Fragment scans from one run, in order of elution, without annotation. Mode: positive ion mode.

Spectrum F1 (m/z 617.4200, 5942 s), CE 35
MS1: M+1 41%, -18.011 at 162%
271.1949 22
438.1761 23
445.4860 22
495.2191 26
516.3059 19
518.2681 55
558.3300 29
576.9379 20
600.3311 100
601.2159 21

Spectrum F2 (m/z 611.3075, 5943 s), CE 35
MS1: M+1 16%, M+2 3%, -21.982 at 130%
283.2148 64
309.7133 30
311.2773 28
335.2485 27
349.2567 90
410.0656 39
411.2646 36
551.1362 35
567.1080 39
593.4566 100

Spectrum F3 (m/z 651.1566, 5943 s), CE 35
190.9115 4
271.0782 100
433.0618 5
453.0678 25
475.0955 5
518.5528 5
519.1746 52
565.0047 6
614.7189 5

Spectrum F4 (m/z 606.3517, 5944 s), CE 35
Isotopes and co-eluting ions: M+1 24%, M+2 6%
190.9582 20
234.9576 9
265.0633 10
278.8566 11
309.0786 11
322.9065 6
352.8376 4
366.9946 13
409.0784 100
570.8668 20

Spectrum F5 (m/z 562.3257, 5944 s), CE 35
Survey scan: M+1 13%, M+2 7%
234.9889 5
264.9969 11
309.0713 9
352.9047 4
365.0412 100
366.1097 20
526.8939 31
527.9844 10

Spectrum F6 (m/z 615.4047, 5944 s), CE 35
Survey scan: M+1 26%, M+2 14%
221.1991 6
247.2101 6
261.1083 5
351.3179 6
377.3472 7
389.3812 9
429.3751 15
557.4919 27
597.3457 100
598.3699 7

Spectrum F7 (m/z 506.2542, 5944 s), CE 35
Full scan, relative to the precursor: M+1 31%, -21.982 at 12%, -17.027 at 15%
244.9553 18
256.2824 57
282.2897 25
376.2590 16
447.2105 21
470.3986 45
475.3586 16
487.1949 37
488.5656 100
489.2563 48

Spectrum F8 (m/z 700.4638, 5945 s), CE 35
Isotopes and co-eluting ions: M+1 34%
503.5602 31
504.5397 100
611.5919 10
630.2896 6
647.4984 7
648.4133 70
665.4155 17
666.4072 16
682.5731 8
683.6008 20

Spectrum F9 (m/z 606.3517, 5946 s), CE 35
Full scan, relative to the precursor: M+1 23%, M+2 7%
190.9684 23
234.9769 10
265.0724 10
278.9457 9
309.0613 12
323.0615 5
367.0082 13
409.0488 100
570.8508 21

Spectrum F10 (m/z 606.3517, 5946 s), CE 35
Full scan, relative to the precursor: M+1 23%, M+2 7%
190.9333 25
192.0538 12
234.8630 10
266.0449 12
310.0776 14
367.0185 8
409.0903 77
410.1001 100
571.2711 9
572.0178 39

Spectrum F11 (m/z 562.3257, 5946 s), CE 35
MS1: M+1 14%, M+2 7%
235.0203 6
265.0286 10
309.0386 10
352.9063 4
365.0417 100
366.0393 6
525.9695 6
526.8449 38

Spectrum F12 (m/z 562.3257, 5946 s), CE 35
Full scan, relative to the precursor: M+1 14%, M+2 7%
234.9531 7
265.9321 10
310.0832 12
365.0292 93
366.0967 100
367.2192 31
527.1451 14
527.9673 53
528.8873 23
545.6105 8

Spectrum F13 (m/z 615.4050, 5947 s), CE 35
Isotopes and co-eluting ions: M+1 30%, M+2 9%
233.1455 4
261.1279 5
311.2348 5
353.2393 5
377.3255 7
389.3022 5
429.3503 16
557.3957 28
579.4965 7
597.3857 100

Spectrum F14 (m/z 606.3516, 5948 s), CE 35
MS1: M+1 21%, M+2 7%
190.9858 21
235.0150 8
264.9946 9
278.8785 9
309.0063 11
322.9509 6
352.8631 5
366.9972 11
409.0532 100
570.8751 21

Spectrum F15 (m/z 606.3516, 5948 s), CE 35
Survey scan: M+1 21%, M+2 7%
190.9861 22
192.1031 10
234.9403 9
278.9154 13
310.0435 14
367.0294 13
409.0759 72
410.1613 100
571.7372 32
589.3922 8

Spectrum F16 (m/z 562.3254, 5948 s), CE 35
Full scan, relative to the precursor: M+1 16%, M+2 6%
265.0385 8
266.0738 9
267.0382 11
310.0425 8
365.0878 100
366.1153 95
367.1989 48
527.9831 49
528.9423 26
546.0804 8

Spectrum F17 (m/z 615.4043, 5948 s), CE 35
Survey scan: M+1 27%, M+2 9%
299.0752 4
377.2357 4
389.2429 6
429.3548 17
557.4071 25
579.5291 4
597.4399 100
598.3000 10

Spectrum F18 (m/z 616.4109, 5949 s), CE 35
312.2244 7
314.2070 6
341.8268 5
412.4194 5
430.5201 12
540.4434 5
557.5319 7
558.5074 20
581.4091 5
598.3170 100

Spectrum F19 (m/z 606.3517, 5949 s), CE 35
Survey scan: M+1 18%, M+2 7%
191.0750 24
192.0304 12
265.9490 10
278.9111 12
310.1556 11
367.0056 14
368.1113 11
409.1408 84
410.1230 100
571.9346 26

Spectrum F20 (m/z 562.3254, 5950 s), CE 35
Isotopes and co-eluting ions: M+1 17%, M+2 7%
234.9848 8
266.0424 8
266.9883 11
309.2650 9
310.1995 8
365.1199 100
366.0648 92
367.1892 41
527.9042 55
528.9114 26

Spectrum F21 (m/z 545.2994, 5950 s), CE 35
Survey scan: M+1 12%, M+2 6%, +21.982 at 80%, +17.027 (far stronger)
323.1640 12
381.2688 7
394.1505 100
395.3326 26
411.2327 8
485.3633 10
487.2554 13
510.2079 8
511.4443 7
527.1741 37

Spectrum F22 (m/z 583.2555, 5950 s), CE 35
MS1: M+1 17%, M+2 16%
248.1338 16
414.3329 19
477.0057 16
482.4727 20
498.5932 14
506.5931 13
524.2988 17
540.4363 19
564.4297 100
565.4125 54

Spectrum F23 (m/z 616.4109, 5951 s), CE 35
221.2411 5
370.3265 4
377.3939 5
389.1608 9
429.6906 7
430.5197 8
498.4966 4
558.5905 36
580.5026 6
598.4839 100

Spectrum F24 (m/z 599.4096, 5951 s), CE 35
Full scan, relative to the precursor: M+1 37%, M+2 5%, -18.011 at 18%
353.3813 13
377.3365 32
381.3091 16
413.3972 19
417.3846 26
431.3373 20
515.4468 37
541.3670 49
557.4775 30
581.4542 100

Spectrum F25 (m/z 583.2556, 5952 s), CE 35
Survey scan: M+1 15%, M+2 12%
255.1525 13
283.3112 21
414.3170 18
438.4215 12
439.2919 12
523.3637 12
524.3455 16
541.2261 14
564.3959 100
565.3571 53

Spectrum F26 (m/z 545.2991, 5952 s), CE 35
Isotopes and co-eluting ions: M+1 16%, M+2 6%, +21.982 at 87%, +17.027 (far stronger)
281.1962 9
296.3385 46
373.1824 8
394.3234 100
395.1786 19
453.2663 8
501.4718 8
513.3828 10
517.3542 8
527.2349 51

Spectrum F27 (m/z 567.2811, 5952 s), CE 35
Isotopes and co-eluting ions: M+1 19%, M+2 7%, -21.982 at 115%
267.9274 11
269.0425 15
364.9626 29
366.1011 33
367.0287 100
368.1762 39
369.0878 22
530.8079 70
548.3660 19
549.3486 14

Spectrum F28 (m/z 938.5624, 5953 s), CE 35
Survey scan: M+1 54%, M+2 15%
379.6503 36
417.1712 100
418.1265 27
423.3259 50
430.7447 27
431.7249 27
437.1537 26
678.5175 38
720.5287 26
903.5228 68

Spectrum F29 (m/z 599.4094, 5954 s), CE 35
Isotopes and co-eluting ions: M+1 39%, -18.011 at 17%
247.2600 16
275.3021 18
287.0621 15
364.9141 18
377.2338 33
417.3490 49
431.4460 18
541.4890 55
557.3564 17
581.5026 100

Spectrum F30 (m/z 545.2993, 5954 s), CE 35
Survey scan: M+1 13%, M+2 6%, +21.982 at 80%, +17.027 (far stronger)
350.6953 9
353.3945 7
357.2498 6
394.2629 100
415.2887 9
458.1736 6
459.4060 7
501.2050 6
526.3275 7
527.2452 59

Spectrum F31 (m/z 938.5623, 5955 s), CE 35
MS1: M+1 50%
402.2842 25
417.1989 100
449.1090 41
589.4923 27
669.3447 24
723.3267 28
800.2732 22
884.9762 23
903.5677 26
904.6733 25

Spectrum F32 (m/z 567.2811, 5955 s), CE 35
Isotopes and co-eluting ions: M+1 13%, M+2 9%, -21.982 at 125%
271.1004 13
365.0431 24
366.2039 40
367.0880 100
368.1071 55
369.1273 27
530.0854 20
530.7882 90
548.4105 18
549.3397 17

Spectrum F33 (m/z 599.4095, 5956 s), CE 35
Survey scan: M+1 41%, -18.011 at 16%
353.2537 15
377.2527 24
431.4129 12
499.1331 20
511.0656 16
515.3969 15
539.4305 16
541.3837 34
563.4949 15
581.5193 100

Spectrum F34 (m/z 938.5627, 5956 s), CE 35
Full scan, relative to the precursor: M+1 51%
417.2793 100
418.2128 19
431.0319 45
435.1729 33
497.2289 25
575.3217 21
654.4621 21
720.4905 22
803.9158 25
903.3679 29

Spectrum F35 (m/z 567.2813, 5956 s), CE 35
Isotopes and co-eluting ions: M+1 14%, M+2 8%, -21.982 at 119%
270.9376 10
365.1400 48
366.2468 55
367.1142 100
368.1390 63
369.1722 28
530.0266 22
530.8149 85
532.0395 15
548.5047 16

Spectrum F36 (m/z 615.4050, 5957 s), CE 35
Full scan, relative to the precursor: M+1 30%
275.2466 22
431.1727 54
433.3452 19
487.1435 17
529.3344 23
557.5629 24
559.5391 63
581.5023 21
597.6817 21
599.4236 100

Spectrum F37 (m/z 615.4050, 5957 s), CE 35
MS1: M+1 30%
261.2488 7
312.1306 5
364.3801 4
378.3975 6
390.2385 11
430.3099 16
456.3170 4
558.5135 36
598.3384 100

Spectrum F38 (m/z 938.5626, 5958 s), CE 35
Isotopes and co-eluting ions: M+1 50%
417.2441 95
431.2496 100
434.5187 46
450.8124 57
493.5875 70
685.6293 48
773.8273 72
865.6519 67
904.3956 52
907.2625 70

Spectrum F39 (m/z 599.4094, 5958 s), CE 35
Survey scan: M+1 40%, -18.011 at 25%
275.2126 32
307.2619 35
381.4145 34
512.2798 40
516.8634 34
540.6316 45
541.5168 45
542.4174 88
582.4538 100
583.4375 51

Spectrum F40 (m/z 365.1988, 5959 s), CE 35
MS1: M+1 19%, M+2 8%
146.9635 100
189.1197 13
190.9645 47
203.0687 10
231.1699 10
235.0099 56
276.9624 17
291.3278 11
307.2896 27
347.3024 67

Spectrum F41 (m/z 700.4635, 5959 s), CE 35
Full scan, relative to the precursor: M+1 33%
299.2733 8
499.5486 6
503.4609 55
504.4859 100
513.3950 7
571.3521 7
647.3574 17
648.4138 57
666.1182 25
683.5744 9

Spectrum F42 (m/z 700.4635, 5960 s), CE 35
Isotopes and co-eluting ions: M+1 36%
309.2830 4
485.3179 5
503.3386 100
629.3391 4
647.3555 49
665.1267 17

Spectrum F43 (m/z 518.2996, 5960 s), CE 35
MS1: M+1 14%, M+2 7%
232.8812 5
265.0431 11
296.3417 5
309.1110 9
321.1335 100
352.8288 4
482.3423 18
483.0163 41
500.7800 9

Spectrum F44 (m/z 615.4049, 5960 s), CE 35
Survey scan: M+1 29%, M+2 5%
234.1655 8
247.2217 9
262.1820 9
375.4567 10
430.9046 10
446.3329 11
559.3987 62
571.6708 8
589.5773 11
599.4818 100

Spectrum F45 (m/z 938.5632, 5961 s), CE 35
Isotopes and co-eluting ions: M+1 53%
382.4448 47
418.3604 55
430.6880 49
433.3401 49
674.4891 36
717.5743 100
771.6492 47
775.3454 40
835.2881 41
904.8107 45

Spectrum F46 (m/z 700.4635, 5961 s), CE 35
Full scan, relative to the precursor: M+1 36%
503.3791 36
504.4883 100
542.0101 7
647.6779 17
648.4533 65
658.7936 7
665.1402 14
666.2471 23
682.8599 15
683.6508 9

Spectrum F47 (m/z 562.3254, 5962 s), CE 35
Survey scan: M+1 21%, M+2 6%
191.0130 4
234.9365 9
265.0530 11
309.0284 10
365.0485 100
526.0793 5
526.8441 29

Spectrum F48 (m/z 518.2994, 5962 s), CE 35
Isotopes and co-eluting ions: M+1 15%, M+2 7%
233.0046 6
265.0551 11
268.2990 13
296.3531 9
308.9213 7
321.1222 100
482.2269 8
482.8595 46
500.2562 10

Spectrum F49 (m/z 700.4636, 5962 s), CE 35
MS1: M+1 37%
485.4874 5
503.3759 100
647.4194 54
665.1486 14

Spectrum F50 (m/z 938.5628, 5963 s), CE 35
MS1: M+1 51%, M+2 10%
403.3717 100
417.1084 37
435.3046 23
443.4377 28
446.7459 26
495.2452 35
661.4469 33
685.8637 27
847.3522 26
877.6529 40

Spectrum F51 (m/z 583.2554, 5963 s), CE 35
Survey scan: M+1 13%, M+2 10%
235.1830 13
301.1083 15
351.7656 14
377.1985 14
451.5125 16
479.3461 15
509.2200 26
525.4590 30
565.3376 100
566.3639 28

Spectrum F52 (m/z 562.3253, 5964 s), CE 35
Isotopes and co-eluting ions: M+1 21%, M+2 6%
191.0935 4
234.9561 8
265.0077 13
309.1031 10
352.8296 5
365.0197 100
526.1371 8
526.9336 26

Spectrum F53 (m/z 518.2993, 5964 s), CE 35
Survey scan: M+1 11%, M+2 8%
232.9328 5
264.9780 8
309.0873 7
321.0335 100
352.9247 6
482.7864 52
500.6880 7

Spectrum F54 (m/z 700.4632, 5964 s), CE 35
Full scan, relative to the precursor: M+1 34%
485.3555 8
503.3796 100
647.3619 63
665.1210 21

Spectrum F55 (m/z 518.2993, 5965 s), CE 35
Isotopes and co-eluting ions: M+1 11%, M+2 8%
265.0199 7
266.0214 12
310.1023 7
321.1235 100
322.0526 94
353.9570 9
483.0049 17
483.8649 86
501.3246 11
502.0120 6

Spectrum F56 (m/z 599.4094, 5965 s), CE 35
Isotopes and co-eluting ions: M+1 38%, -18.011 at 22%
210.1634 6
380.2567 7
408.4106 7
415.3047 11
500.5764 7
542.6087 14
558.4683 7
564.5347 9
582.4120 30
583.2908 100

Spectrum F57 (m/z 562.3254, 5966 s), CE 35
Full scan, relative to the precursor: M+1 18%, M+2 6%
190.9959 5
234.9959 7
265.0869 12
309.0223 10
352.8694 5
365.0270 100
526.8649 35

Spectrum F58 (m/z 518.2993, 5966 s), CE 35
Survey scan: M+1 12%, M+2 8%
264.9803 7
266.0514 12
268.3217 5
310.0106 7
321.0958 81
322.1737 100
353.7975 6
482.8961 9
483.8417 79
501.5500 15

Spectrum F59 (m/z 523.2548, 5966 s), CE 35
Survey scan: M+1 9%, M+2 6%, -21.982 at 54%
241.2238 23
261.1304 27
298.2418 100
324.0323 37
341.0933 29
463.2393 19
487.1821 39
503.4183 19
504.3080 20
505.3923 48

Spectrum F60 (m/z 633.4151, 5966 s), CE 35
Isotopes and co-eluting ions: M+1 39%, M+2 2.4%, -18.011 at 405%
221.0105 42
292.3365 32
431.2321 35
442.8057 37
511.1819 32
573.5241 56
575.6518 44
577.5417 55
615.1574 100
615.7872 78

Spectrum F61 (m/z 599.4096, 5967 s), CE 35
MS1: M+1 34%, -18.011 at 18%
209.0652 11
353.1772 12
414.3098 9
418.3872 8
494.9844 9
512.3804 8
558.6086 18
564.5977 17
582.3655 32
583.2623 100

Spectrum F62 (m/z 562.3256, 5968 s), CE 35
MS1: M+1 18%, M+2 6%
235.0332 6
265.0214 9
308.9983 9
352.7922 5
365.1070 100
366.0283 5
526.0626 6
526.8626 38
544.6664 4

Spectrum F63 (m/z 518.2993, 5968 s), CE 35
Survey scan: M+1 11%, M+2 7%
265.0525 11
265.9457 14
296.3639 9
310.1271 9
321.0777 87
322.0892 100
353.7944 6
483.1262 21
483.9297 83
501.7812 14

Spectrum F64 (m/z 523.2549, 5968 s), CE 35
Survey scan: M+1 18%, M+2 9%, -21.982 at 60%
270.1851 39
323.1960 72
324.0677 27
325.2498 25
337.1125 36
398.9166 21
433.3122 78
463.3337 22
504.7465 20
505.4172 100

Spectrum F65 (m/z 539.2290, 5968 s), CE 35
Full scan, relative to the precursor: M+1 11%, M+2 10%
293.0070 21
295.2148 25
372.3474 17
407.3615 18
437.2235 21
479.3436 49
495.1887 20
503.6924 22
520.3735 96
521.3680 100

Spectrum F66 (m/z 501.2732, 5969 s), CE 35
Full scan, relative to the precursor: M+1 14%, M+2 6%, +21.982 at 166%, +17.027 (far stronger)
237.2772 31
309.3303 42
318.9277 31
321.1661 27
403.3473 34
409.4045 27
439.2373 33
465.2921 23
483.1784 100
483.8107 34

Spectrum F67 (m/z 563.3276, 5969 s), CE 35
234.9431 7
265.0108 10
309.1239 8
365.0507 100
366.1661 11
526.0472 4
526.8105 34
528.0148 5

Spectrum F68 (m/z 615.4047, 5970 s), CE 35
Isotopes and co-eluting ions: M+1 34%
261.2893 6
285.2559 4
351.2547 4
377.2591 5
429.3824 14
557.3940 24
597.3560 100

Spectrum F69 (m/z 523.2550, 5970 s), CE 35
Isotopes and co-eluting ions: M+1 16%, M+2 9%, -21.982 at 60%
261.2920 28
323.2094 100
324.1541 86
325.3489 63
395.2742 36
433.3499 66
487.0788 68
488.0253 28
504.1907 67
505.3607 88

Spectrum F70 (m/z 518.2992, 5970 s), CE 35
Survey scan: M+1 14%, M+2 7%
267.0769 16
310.9795 10
321.0638 100
322.1637 48
323.1119 64
354.8768 8
483.9489 13
484.8949 95
502.2391 8
502.8616 9

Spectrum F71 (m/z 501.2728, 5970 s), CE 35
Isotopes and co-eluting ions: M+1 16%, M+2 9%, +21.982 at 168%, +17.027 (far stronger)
269.3256 20
315.6763 20
339.4038 22
347.0016 13
353.0941 25
403.3060 12
441.3080 19
442.9372 24
482.8046 20
483.4451 100

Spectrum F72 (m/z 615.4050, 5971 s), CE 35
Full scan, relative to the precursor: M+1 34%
221.2491 4
261.1612 6
371.3102 4
377.3619 5
389.3069 5
429.2722 21
513.5358 4
539.3780 5
557.4086 26
597.3973 100

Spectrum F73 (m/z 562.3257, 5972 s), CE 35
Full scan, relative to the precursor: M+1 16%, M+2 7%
234.9735 6
264.9730 9
309.0069 10
352.8174 5
365.0845 100
366.1116 7
526.7368 40

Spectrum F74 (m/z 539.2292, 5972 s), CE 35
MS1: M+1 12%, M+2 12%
208.1400 20
337.2615 21
349.2929 22
351.3287 25
465.4973 41
478.4438 32
479.2090 21
481.1078 42
520.6353 100
521.2751 66

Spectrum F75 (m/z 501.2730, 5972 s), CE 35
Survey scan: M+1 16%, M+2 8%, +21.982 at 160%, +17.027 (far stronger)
266.9898 12
289.2726 9
299.1700 7
301.3726 10
369.3886 10
408.3304 8
413.1241 13
483.2463 100
484.1266 15
485.3096 9

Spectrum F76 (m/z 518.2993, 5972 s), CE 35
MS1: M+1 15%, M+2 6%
233.0119 9
267.1238 13
311.1438 9
321.0139 100
322.1247 46
323.1597 78
354.6966 16
484.0375 20
484.8455 92
502.7461 17

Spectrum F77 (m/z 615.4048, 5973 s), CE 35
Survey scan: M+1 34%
261.3231 6
377.2273 5
389.3394 4
429.3411 17
445.3267 5
447.4224 5
557.3863 21
597.3734 100

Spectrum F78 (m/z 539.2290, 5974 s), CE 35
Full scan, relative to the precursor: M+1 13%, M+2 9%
267.0065 23
282.1896 38
323.3190 31
378.0947 21
405.4167 23
461.2723 37
465.3537 31
481.4619 23
520.4504 66
521.4423 100

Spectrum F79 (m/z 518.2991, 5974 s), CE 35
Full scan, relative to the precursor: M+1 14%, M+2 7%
232.9092 5
267.0644 11
311.1131 12
321.0617 100
322.0926 39
323.1143 69
354.8768 8
484.0602 11
484.8895 94
502.6564 15

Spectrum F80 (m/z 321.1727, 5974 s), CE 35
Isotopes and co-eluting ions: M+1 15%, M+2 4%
102.9683 8
145.0618 100
146.9533 22
189.1076 46
191.0654 16
233.0233 63
235.0486 19
277.1250 20
303.3503 8
306.1491 4

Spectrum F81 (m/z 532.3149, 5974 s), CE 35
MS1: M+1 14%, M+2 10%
189.0919 8
191.0784 6
221.1181 5
233.0696 16
265.0740 16
309.1141 11
321.0319 100
352.7698 4
482.7907 13

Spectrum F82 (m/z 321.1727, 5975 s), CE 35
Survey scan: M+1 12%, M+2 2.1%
102.9088 9
145.0569 100
147.0479 19
189.1084 30
191.0482 20
232.9045 60
235.1509 11
277.0856 15
303.2020 7

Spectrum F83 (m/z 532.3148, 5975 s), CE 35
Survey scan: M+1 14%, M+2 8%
189.1265 9
191.0404 5
221.1500 4
233.0806 13
264.9906 18
309.0684 11
321.0790 100
352.7316 4
482.7596 13

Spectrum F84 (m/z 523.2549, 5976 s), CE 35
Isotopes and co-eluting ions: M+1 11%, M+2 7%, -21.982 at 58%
261.1277 42
433.3372 100
479.4168 35
487.7363 27
505.5881 44

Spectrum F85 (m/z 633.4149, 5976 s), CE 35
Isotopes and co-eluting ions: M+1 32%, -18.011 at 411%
249.1848 16
332.2360 16
369.1816 14
399.3058 17
431.3333 17
473.0229 18
573.5364 33
587.4501 12
614.6705 39
615.4849 100

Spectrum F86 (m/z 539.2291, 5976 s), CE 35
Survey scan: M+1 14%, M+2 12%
269.1432 25
405.1923 31
451.2348 34
481.3612 51
493.5965 42
495.3465 50
496.1625 31
496.8322 25
521.3026 74
522.3415 100

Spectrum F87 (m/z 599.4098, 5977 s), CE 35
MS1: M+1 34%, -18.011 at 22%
377.3487 29
413.3651 12
417.2357 18
431.4614 24
459.4185 12
523.3058 12
541.5112 43
557.4726 14
563.3796 29
581.4730 100

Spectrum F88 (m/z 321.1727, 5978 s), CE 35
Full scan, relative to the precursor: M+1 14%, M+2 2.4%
102.8663 8
145.0120 100
147.0291 21
189.0253 45
191.0804 19
233.0362 62
235.0970 8
274.9991 6
277.1127 9
303.3763 12

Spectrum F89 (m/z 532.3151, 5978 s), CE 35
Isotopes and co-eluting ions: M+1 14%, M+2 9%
189.0196 8
191.0365 5
221.0988 5
233.0414 15
264.9512 19
308.9761 12
321.0327 100
352.9205 5
482.9840 10

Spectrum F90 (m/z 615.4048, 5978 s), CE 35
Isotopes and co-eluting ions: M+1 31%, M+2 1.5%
221.1707 4
262.1414 5
363.8981 6
390.1473 6
429.3156 10
430.3773 15
514.4615 5
558.3909 47
580.5456 4
598.4122 100

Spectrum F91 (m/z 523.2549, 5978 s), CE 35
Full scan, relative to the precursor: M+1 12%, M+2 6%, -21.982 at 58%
261.2576 100
322.7032 28
323.3113 28
433.5177 61
434.3082 43
480.4150 36
487.7003 37
489.0516 30
507.2944 34
508.3790 31

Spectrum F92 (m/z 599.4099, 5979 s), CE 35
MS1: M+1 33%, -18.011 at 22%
233.1405 9
365.0974 16
377.3102 29
417.4371 13
431.3626 19
459.4327 11
541.3612 27
557.5296 8
563.4525 19
581.5114 100

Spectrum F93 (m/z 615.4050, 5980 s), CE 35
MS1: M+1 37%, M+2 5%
377.1240 6
390.2740 5
429.2235 5
430.4299 16
448.1674 4
456.7545 4
556.1974 5
558.4966 31
574.4375 5
598.4269 100

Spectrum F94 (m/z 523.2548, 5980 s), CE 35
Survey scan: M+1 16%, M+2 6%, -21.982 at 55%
261.3163 1
324.2909 1
361.3340 1
433.3265 2
434.1392 1
505.8038 1
506.8412 1
523.2571 100

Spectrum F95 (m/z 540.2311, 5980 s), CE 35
221.2632 12
270.1721 12
289.3481 8
381.1433 22
423.2867 9
479.3890 20
481.3350 16
494.8209 9
521.3029 31
522.6298 100

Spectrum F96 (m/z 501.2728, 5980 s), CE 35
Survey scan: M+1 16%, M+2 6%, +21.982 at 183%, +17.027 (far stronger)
167.1593 5
189.1372 36
263.2443 9
277.1481 100
329.2812 5
333.3508 7
438.9081 9
464.7335 5
484.4935 21
485.2794 7

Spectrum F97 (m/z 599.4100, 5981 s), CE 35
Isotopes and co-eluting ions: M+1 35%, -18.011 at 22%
221.0837 10
377.4058 23
379.2971 11
417.4329 14
431.3104 12
523.3738 11
541.4913 26
557.3163 10
563.5364 22
581.4332 100

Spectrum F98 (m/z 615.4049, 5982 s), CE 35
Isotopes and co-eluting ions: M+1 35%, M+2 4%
261.2522 6
364.4095 5
377.0446 5
429.2999 5
430.4443 24
522.3112 6
556.5142 5
558.5407 31
580.3953 5
598.4387 100

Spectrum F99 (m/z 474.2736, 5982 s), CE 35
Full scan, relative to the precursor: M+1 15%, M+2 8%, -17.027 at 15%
189.1470 8
277.0137 100
366.7262 40
438.8931 31
455.9326 7
456.6944 46

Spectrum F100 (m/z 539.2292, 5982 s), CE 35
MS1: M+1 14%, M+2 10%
257.3168 27
270.2321 27
288.0582 23
447.2687 22
479.2715 33
481.3661 34
482.2348 23
503.4587 23
521.3291 95
522.4606 100

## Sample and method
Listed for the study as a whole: Petroselinum crispum, blank sample
MS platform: LTQ-FT (Thermo Fisher Scientific)
This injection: treatment: greenhouse grown, 15N labeled; organism: Petroselinum crispum; cultivar: Paramount
Title: LC-MS analysis of parsley
